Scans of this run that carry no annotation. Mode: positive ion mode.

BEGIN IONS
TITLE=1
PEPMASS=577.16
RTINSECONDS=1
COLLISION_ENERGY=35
161.00 100
END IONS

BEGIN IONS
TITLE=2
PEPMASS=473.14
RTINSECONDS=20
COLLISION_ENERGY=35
418.64 100
END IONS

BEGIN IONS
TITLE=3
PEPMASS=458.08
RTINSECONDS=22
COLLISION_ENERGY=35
146.70 100
END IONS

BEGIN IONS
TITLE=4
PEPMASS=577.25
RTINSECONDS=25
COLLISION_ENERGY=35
1285.32 100
END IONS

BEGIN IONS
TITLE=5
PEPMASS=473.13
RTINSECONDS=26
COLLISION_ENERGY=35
470.06 100
END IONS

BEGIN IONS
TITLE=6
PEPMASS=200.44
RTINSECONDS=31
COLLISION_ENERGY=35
74.08 45
127.91 21
142.17 22
155.97 54
156.98 76
157.99 23
158.96 53
168.04 20
171.05 26
172.28 100
173.08 77
181.90 50
183.18 56
185.21 30
END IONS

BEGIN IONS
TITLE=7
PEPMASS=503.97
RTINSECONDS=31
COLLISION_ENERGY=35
282.17 97
309.42 41
321.61 41
333.57 39
374.54 37
413.94 71
457.82 87
459.39 75
460.20 49
469.33 100
482.98 66
485.42 68
494.65 60
503.94 46
END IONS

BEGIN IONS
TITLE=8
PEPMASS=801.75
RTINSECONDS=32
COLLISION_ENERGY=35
639.33 17
652.35 32
687.44 30
727.72 54
757.36 35
778.21 100
END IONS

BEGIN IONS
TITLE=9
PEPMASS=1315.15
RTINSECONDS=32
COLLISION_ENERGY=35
390.52 100
853.37 81
END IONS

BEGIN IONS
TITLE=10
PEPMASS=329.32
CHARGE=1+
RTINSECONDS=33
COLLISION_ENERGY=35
187.28 17
189.53 15
197.30 14
271.29 15
279.31 14
284.90 41
289.89 13
300.02 14
308.58 22
310.69 94
311.44 100
312.25 43
313.20 16
316.67 21
END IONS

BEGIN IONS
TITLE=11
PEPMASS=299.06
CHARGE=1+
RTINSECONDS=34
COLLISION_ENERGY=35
119.08 11
158.99 7
184.96 9
215.27 25
241.35 18
255.26 31
280.66 100
281.41 24
282.39 14
283.11 81
284.14 16
288.88 6
END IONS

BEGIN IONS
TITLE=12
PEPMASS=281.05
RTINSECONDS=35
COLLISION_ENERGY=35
249.05 7
265.12 100
266.14 6
267.14 2
END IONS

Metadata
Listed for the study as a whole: Medicago truncatula, blank sample
Mass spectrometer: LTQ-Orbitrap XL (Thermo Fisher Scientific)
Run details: treatment: 34S-labeled; tissue: shoot; organism: Medicago truncatula
Project: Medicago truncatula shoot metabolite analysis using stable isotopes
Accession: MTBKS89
